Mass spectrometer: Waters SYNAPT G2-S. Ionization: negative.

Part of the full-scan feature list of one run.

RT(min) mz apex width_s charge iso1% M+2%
6.83 519.306 4.7e2 28 - - -
6.83 584.221 3.9e2 17 - - -
6.83 553.254 3.4e2 40 - - -
6.89 471.216 8.7e2 77 - - -
6.89 443.221 7.3e2 44 - - -
6.89 351.176 7.3e2 28 - - -
6.89 408.278 7.2e2 12 - - -
6.89 493.234 7.0e2 17 1 48 -
6.89 285.166 6.9e2 33 - - -
6.89 157.012 6.1e2 73 - - -
6.89 501.296 5.4e2 32 - - -
6.89 369.222 4.8e2 72 - - -
6.89 325.198 4.1e2 60 - - -
6.89 507.174 3.6e2 24 - - -
6.97 477.202 6.4e2 40 - - -
6.97 301.198 5.5e2 25 - - -
6.97 499.245 4.9e2 40 - - -
6.97 329.228 4.0e2 32 - - -
6.97 287.608 3.9e2 37 - - -
6.97 329.193 2.9e2 25 - - -
6.97 191.018 2.8e2 40 - - -
7.03 211.133 8.8e2 44 - - -
7.03 517.292 8.4e2 17 - - -
7.03 263.125 7.1e2 33 - - -
7.03 453.278 6.3e2 37 - - -
7.03 209.082 5.3e2 41 - - -
7.03 341.192 4.4e2 24 - - -
7.03 513.294 3.4e2 32 - - -
7.11 245.065 7.9e2 36 - - -
7.11 238.075 7.1e2 28 - - -
7.11 471.234 6.5e2 28 - - -
7.11 625.346 4.9e2 45 - - -
7.11 457.272 2.7e2 36 - - -
7.17 255.158 1.0e3 32 - - -
7.17 327.214 3.9e2 28 - - -
7.17 134.061 3.1e2 17 - - -
7.23 489.204 6.9e2 37 - - -
7.23 253.142 6.4e2 93 - - -
7.23 351.212 5.1e2 45 - - -
7.23 275.124 3.3e2 20 - - -
7.23 446.239 3.2e2 28 - - -
7.31 243.158 6.7e2 16 - - -
7.31 265.142 6.4e2 25 - - -
7.31 439.150 6.0e2 20 - - -
7.31 457.235 5.6e2 24 - - -
7.31 469.237 4.2e2 40 - - -
7.31 267.158 3.9e2 50 - - -
7.31 307.151 3.7e2 41 - - -
7.31 277.140 3.4e2 28 - - -
7.31 467.219 3.0e2 32 - - -
7.31 239.081 2.6e2 48 - - -
7.31 393.188 2.2e2 28 - - -
7.36 447.249 5.4e2 25 - - -
7.36 459.251 4.4e2 16 - - -
7.36 445.272 2.9e2 35 - - -
7.44 209.153 8.2e2 25 - - -
7.44 471.251 7.0e2 16 - - -
7.44 359.202 2.0e2 25 - - -
7.44 268.865 1.7e2 40 - - -
7.50 509.190 7.7e2 28 - - -
7.50 269.173 2.6e2 36 - - -
7.50 179.055 2.2e2 77 - - -
7.50 254.923 2.0e2 25 - - -
7.58 495.251 8.6e2 23 - - -
7.58 469.272 2.3e2 32 - - -
7.58 291.154 2.1e2 20 - - -
7.64 425.248 5.0e2 15 - - -
7.64 381.223 4.6e2 35 - - -
7.64 289.616 2.2e2 36 - - -
7.64 471.289 2.1e2 23 - - -
7.69 361.161 6.3e2 16 - - -
7.69 279.612 4.6e2 25 - - -
7.69 351.177 3.8e2 36 - - -
7.77 425.211 9.0e2 40 - - -
7.77 393.166 7.4e2 40 1 32 -
7.77 323.185 5.5e2 49 - - -
7.77 279.156 2.2e2 28 - - -
7.83 341.176 4.6e2 23 - - -
7.83 148.899 1.6e2 53 - - -
7.91 465.202 4.8e2 65 - - -
7.91 396.887 2.6e2 36 - - -
7.91 196.904 2.1e2 33 - - -
7.97 183.013 2.4e2 35 - - -
8.05 165.978 3.6e2 48 - - -
8.10 485.271 9.0e2 25 - - -
8.10 271.061 7.6e2 15 - - -
8.10 251.131 1.8e2 28 - - -
8.16 150.915 4.9e2 68 - - -
8.16 102.949 4.1e2 152 - - -
8.16 311.219 2.1e2 59 - - -
8.16 398.861 1.7e2 72 - - -
8.24 529.294 6.2e2 12 - - -
8.24 240.907 4.1e2 44 - - -
8.24 489.269 1.7e2 28 - - -
8.30 295.133 5.5e2 25 - - -
8.38 258.912 2.8e2 31 - - -
8.43 473.274 6.6e2 36 1 36 -
8.43 129.937 1.7e2 23 - - -
8.51 146.938 6.7e2 137 - - -
8.51 478.842 2.7e2 31 - - -
8.51 187.095 1.9e2 40 - - -
8.51 379.212 1.3e2 23 - - -
8.57 281.122 2.6e2 25 - - -
8.57 349.200 2.2e2 28 - - -
8.63 255.194 4.8e2 48 - - -
8.71 309.170 5.7e2 76 - - -
8.71 313.233 4.1e2 69 - - -
8.71 227.164 2.1e2 20 - - -
8.71 191.019 2.1e2 33 - - -
8.71 824.769 1.7e2 35 - - -
8.76 315.250 8.5e2 25 - - -
8.76 241.179 4.5e2 16 - - -
8.76 192.926 3.0e2 81 - - -
8.76 231.929 3.0e2 76 - - -
8.84 269.209 7.0e2 68 1 26 -
8.84 283.133 5.8e2 16 - - -
8.90 257.210 6.5e2 20 - - -
8.90 192.928 5.0e2 100 - - -
8.90 146.923 3.4e2 152 - - -
8.98 148.918 2.6e2 33 - - -
8.98 351.212 2.3e2 33 - - -
9.04 295.223 4.2e2 32 - - -
9.04 267.193 1.8e2 20 - - -
9.09 283.225 5.4e2 44 - - -
9.09 367.241 5.0e2 15 - - -
9.09 398.879 3.9e2 41 - - -
9.09 464.866 3.4e2 16 - - -
9.09 412.856 2.5e2 25 - - -
9.09 616.815 1.6e2 25 - - -
9.17 520.899 6.8e2 56 - - -
9.17 266.147 5.0e2 89 - - -
9.17 309.150 3.3e2 32 - - -
9.17 279.160 3.2e2 84 - - -
9.17 187.940 2.7e2 120 - - -
9.17 684.801 2.4e2 44 - - -
9.23 407.180 5.2e2 57 - - -
9.23 396.885 4.7e2 152 - - -
9.23 421.218 3.9e2 33 - - -
9.31 260.913 3.5e2 45 - - -
9.31 294.827 3.4e2 48 - - -
9.31 353.195 3.3e2 60 - - -
9.31 250.838 3.1e2 84 - - -
9.37 394.884 9.5e2 60 - - -
9.37 328.900 6.2e2 85 - - -
9.37 510.872 4.1e2 121 - - -
9.37 244.080 2.5e2 37 - - -
9.37 330.894 2.4e2 85 - - -
9.37 372.804 2.0e2 33 - - -
9.37 836.717 1.7e2 28 - - -
9.45 377.267 9.3e2 60 - - -
9.45 341.192 5.4e2 40 - - -
9.45 766.753 4.9e2 68 - - -
9.45 195.904 4.5e2 57 - - -
9.45 614.812 4.1e2 78 - - -
9.45 187.097 3.7e2 68 - - -
9.45 246.036 3.5e2 73 - - -
9.45 138.019 2.8e2 24 - - -
9.45 462.868 2.3e2 93 - - -
9.45 849.705 2.1e2 28 - - -
9.45 145.931 2.0e2 65 - - -
9.45 159.892 1.9e2 52 - - -
9.45 836.701 1.7e2 28 - - -
9.51 216.852 1.0e3 28 - - -
9.51 142.998 7.8e2 100 - - -
9.51 256.844 6.8e2 25 - - -
9.51 118.927 6.7e2 53 - - -
9.51 104.954 6.4e2 44 - - -
9.51 258.913 6.4e2 48 - - -
9.51 199.849 5.1e2 32 - - -
9.51 154.946 4.3e2 101 - - -
9.51 176.894 3.3e2 57 - - -
9.51 140.980 3.2e2 44 - - -
9.51 550.892 3.1e2 37 - - -
9.51 405.186 2.5e2 40 - - -
9.51 845.685 1.8e2 37 - - -
9.57 190.927 8.5e2 96 - - -
9.57 307.154 7.9e2 28 - - -
9.57 177.902 5.7e2 37 - - -
9.57 432.187 5.2e2 48 - - -
9.57 730.802 4.9e2 45 - - -
9.57 682.799 4.5e2 57 - - -
9.57 834.740 4.1e2 68 - - -
9.57 271.062 4.0e2 32 - - -
9.57 814.675 3.7e2 72 - - -
9.57 184.915 3.6e2 53 - - -
9.57 196.902 3.5e2 101 - - -
9.57 460.858 3.5e2 35 - - -
9.57 664.814 3.3e2 48 - - -
9.57 598.838 2.6e2 20 - - -
9.57 756.724 2.3e2 48 - - -
9.57 838.705 1.9e2 32 - - -
9.65 290.942 6.7e2 44 - - -
9.65 494.814 6.3e2 48 - - -
9.65 330.961 5.8e2 73 - - -
9.65 374.808 5.6e2 44 - - -
9.65 478.839 5.0e2 61 - - -
9.65 218.987 4.6e2 37 - - -
9.65 286.973 4.2e2 65 - - -
9.65 408.903 3.9e2 37 - - -
9.65 264.854 3.4e2 68 - - -
9.65 784.729 3.3e2 60 - - -
9.65 741.843 2.2e2 37 - - -
9.65 191.055 1.9e2 35 - - -
9.70 410.854 8.8e2 73 - - -
9.70 307.820 3.4e2 45 - - -
9.70 332.841 3.1e2 57 - - -
9.70 129.019 3.1e2 57 - - -
9.70 135.895 2.5e2 45 - - -
9.70 381.225 2.4e2 17 - - -
9.70 362.898 2.4e2 32 - - -
9.70 754.722 2.2e2 21 - - -
9.70 826.702 2.2e2 32 - - -
9.70 368.792 1.9e2 37 - - -
9.78 562.799 6.2e2 48 - - -
9.78 782.724 6.1e2 37 - - -
9.78 510.787 5.7e2 44 - - -
9.78 546.825 5.5e2 53 - - -
9.78 290.856 4.9e2 96 - - -
9.78 578.770 4.7e2 48 - - -
9.78 466.933 3.9e2 118 - - -
9.78 662.728 3.8e2 32 - - -
9.78 433.183 3.7e2 68 - - -
9.78 234.981 3.2e2 48 - - -
9.78 398.948 3.2e2 52 - - -
9.78 378.271 3.0e2 57 - - -
9.78 138.910 3.0e2 52 - - -
9.78 622.828 2.8e2 44 - - -
9.78 236.956 2.5e2 44 - - -
9.78 292.983 2.2e2 57 - - -
9.78 172.956 1.9e2 85 - - -
9.84 526.845 6.8e2 88 - - -
9.84 630.783 5.8e2 35 - - -
9.84 442.798 5.2e2 32 - - -
9.84 698.768 5.0e2 45 - - -
9.84 302.968 4.5e2 65 - - -
9.84 239.834 4.4e2 40 - - -
9.84 646.757 4.2e2 73 - - -
9.84 652.785 4.2e2 41 - - -
9.84 720.772 3.5e2 37 - - -
9.84 605.866 3.0e2 28 - - -
9.84 724.856 3.0e2 105 - - -
9.84 816.676 2.7e2 68 - - -
9.84 416.800 2.5e2 28 - - -
9.84 818.768 2.3e2 53 - - -
9.84 348.812 2.0e2 36 - - -
9.92 222.839 9.5e2 48 1 24 -
9.92 426.826 7.6e2 73 - - -
9.92 145.923 5.9e2 65 - - -
9.92 798.699 4.6e2 85 - - -
9.92 280.896 4.6e2 96 - - -
9.92 312.832 4.6e2 100 - - -
9.92 308.912 4.4e2 136 - - -
9.92 134.061 4.3e2 57 - - -
9.92 730.711 4.0e2 65 - - -
9.92 714.740 3.8e2 72 - - -
9.92 240.995 3.5e2 65 - - -
9.92 322.793 3.1e2 33 - - -
9.92 303.197 2.8e2 37 - - -
9.92 198.933 2.6e2 65 - - -
9.92 284.838 2.6e2 60 - - -
9.92 460.926 2.3e2 48 - - -
9.98 272.880 4.4e2 28 - - -
9.98 166.996 4.2e2 100 - - -
9.98 328.805 3.1e2 76 - - -
9.98 596.828 2.8e2 45 - - -
9.98 534.917 2.7e2 52 - - -
9.98 774.783 1.8e2 48 - - -
10.04 200.948 8.2e2 106 - - -
10.04 212.909 8.0e2 88 - - -
10.04 279.161 3.1e2 32 - - -
10.04 250.961 3.1e2 28 - - -
10.04 836.746 3.0e2 40 - - -
10.04 254.923 2.8e2 28 - - -
10.04 705.790 2.3e2 33 - - -
10.04 668.735 2.0e2 56 - - -
10.12 748.768 3.2e2 60 - - -
10.18 142.928 4.2e2 68 - - -
10.18 183.011 3.1e2 63 - - -
10.18 198.863 3.1e2 65 - - -
10.18 684.729 2.8e2 32 - - -
10.18 185.005 2.4e2 32 - - -
10.18 720.687 1.8e2 40 - - -
10.25 348.880 6.0e2 40 - - -
10.25 482.908 3.8e2 20 - - -
10.25 141.924 3.5e2 81 - - -
10.25 432.853 3.0e2 48 - - -
10.25 696.753 2.7e2 28 - - -
10.25 295.155 2.5e2 16 - - -
10.25 239.814 1.4e2 45 - - -
10.31 470.888 3.9e2 43 - - -
10.31 100.925 3.5e2 108 - - -
10.31 374.816 2.6e2 68 - - -
10.39 824.787 7.6e2 108 - - -
10.39 432.842 5.0e2 56 - - -
10.39 694.756 3.4e2 105 - - -
10.39 746.684 3.4e2 65 - - -
10.39 353.193 2.3e2 104 - - -
10.45 584.782 2.6e2 105 - - -
10.45 182.938 2.4e2 77 - - -
10.45 596.829 2.1e2 51 - - -
10.51 788.738 5.4e2 15 - - -
10.51 516.804 3.6e2 68 - - -
10.51 558.793 3.3e2 64 - - -
10.51 752.708 3.1e2 25 - - -
10.51 224.997 3.1e2 160 - - -
10.51 662.723 2.3e2 28 - - -
10.51 778.713 2.2e2 33 - - -
10.51 444.951 2.0e2 36 - - -
10.59 128.928 9.5e2 144 - - -
10.59 365.135 6.3e2 48 - - -
10.59 442.887 4.3e2 56 - - -
10.59 197.005 3.5e2 154 - - -
10.59 474.838 3.3e2 69 - - -
10.59 826.787 2.8e2 41 - - -
10.59 622.828 2.7e2 56 - - -
10.59 600.758 2.2e2 40 - - -
10.59 726.710 2.1e2 25 - - -
10.59 296.889 2.0e2 41 - - -
10.64 299.146 4.1e2 56 - - -
10.64 213.037 3.8e2 64 - - -
10.64 145.014 3.1e2 168 - - -
10.64 642.754 2.9e2 73 - - -
10.64 553.852 2.7e2 93 - - -
10.64 114.990 2.7e2 20 - - -
10.64 460.923 2.0e2 41 - - -
10.72 244.973 3.9e2 76 - - -
10.72 225.955 2.6e2 48 - - -
10.72 770.693 1.3e2 28 - - -
10.78 542.810 4.1e2 25 - - -
10.78 338.863 2.9e2 48 - - -
10.86 720.759 6.9e2 76 - - -
10.86 376.899 2.6e2 121 - - -
10.86 234.980 2.3e2 36 - - -
10.86 773.773 1.9e2 40 - - -
10.86 434.849 1.4e2 36 - - -
10.92 690.823 3.4e2 32 - - -
10.92 364.855 2.9e2 132 - - -
10.92 350.888 2.8e2 64 - - -
10.92 816.761 2.4e2 68 - - -
10.92 173.081 2.2e2 20 - - -
10.92 311.198 1.8e2 41 - - -
10.97 272.932 6.3e2 68 - - -
10.97 376.967 4.9e2 76 - - -
10.97 668.752 3.8e2 36 - - -
11.05 832.733 4.5e2 63 - - -
11.05 621.841 2.7e2 61 - - -
11.05 794.707 2.0e2 48 - - -
11.05 606.865 1.9e2 36 - - -
11.11 746.774 5.0e2 168 - - -
11.11 804.733 3.5e2 41 - - -
11.11 846.700 3.0e2 33 - - -
11.11 197.962 1.6e2 20 - - -
11.11 807.719 1.5e2 20 - - -
11.19 209.078 4.6e2 25 - - -
11.19 596.870 1.7e2 25 - - -
11.19 674.845 1.6e2 23 - - -
11.25 408.844 2.2e2 71 - - -
11.25 407.181 2.1e2 28 - - -
11.25 814.675 1.8e2 32 - - -
11.25 100.926 1.6e2 15 - - -
11.25 327.124 1.6e2 32 - - -
11.33 142.997 7.2e2 53 - - -
11.33 740.835 6.2e2 36 - - -
11.33 308.981 3.7e2 84 - - -
11.33 560.791 2.8e2 53 - - -
11.33 642.746 2.6e2 20 - - -
11.33 831.737 2.5e2 23 - - -
11.33 759.779 1.6e2 25 - - -
11.33 808.729 1.6e2 32 - - -
11.33 847.714 1.4e2 40 - - -
11.38 600.773 3.8e2 56 - - -
11.38 690.814 3.3e2 109 - - -
11.38 432.839 2.6e2 60 - - -
11.38 296.886 2.1e2 20 - - -
11.38 233.152 2.0e2 44 - - -
11.38 686.736 1.9e2 48 - - -
11.44 220.954 3.6e2 68 - - -
11.44 780.718 3.0e2 108 - - -
11.44 114.990 1.9e2 36 - - -
11.44 198.934 1.6e2 44 - - -
11.52 705.803 2.9e2 33 - - -
11.52 773.785 2.5e2 68 - - -
11.52 398.948 2.0e2 56 - - -
11.58 381.226 9.3e2 31 1 18 -
11.58 350.894 3.1e2 48 - - -
11.58 644.747 1.8e2 49 - - -
11.58 278.969 1.8e2 36 - - -
11.58 442.802 1.8e2 41 - - -
11.66 668.758 4.7e2 33 - - -
11.66 237.943 4.4e2 28 - - -
11.66 392.940 2.8e2 88 - - -
11.66 836.674 2.6e2 56 - - -
11.66 606.864 2.4e2 28 - - -
11.66 444.928 2.0e2 49 - - -
11.72 265.935 2.7e2 25 - - -
11.72 490.805 2.6e2 73 - - -
11.72 738.788 1.6e2 33 - - -
11.79 250.145 4.5e2 33 - - -
11.79 165.041 3.1e2 197 - - -
11.79 838.674 2.4e2 36 - - -
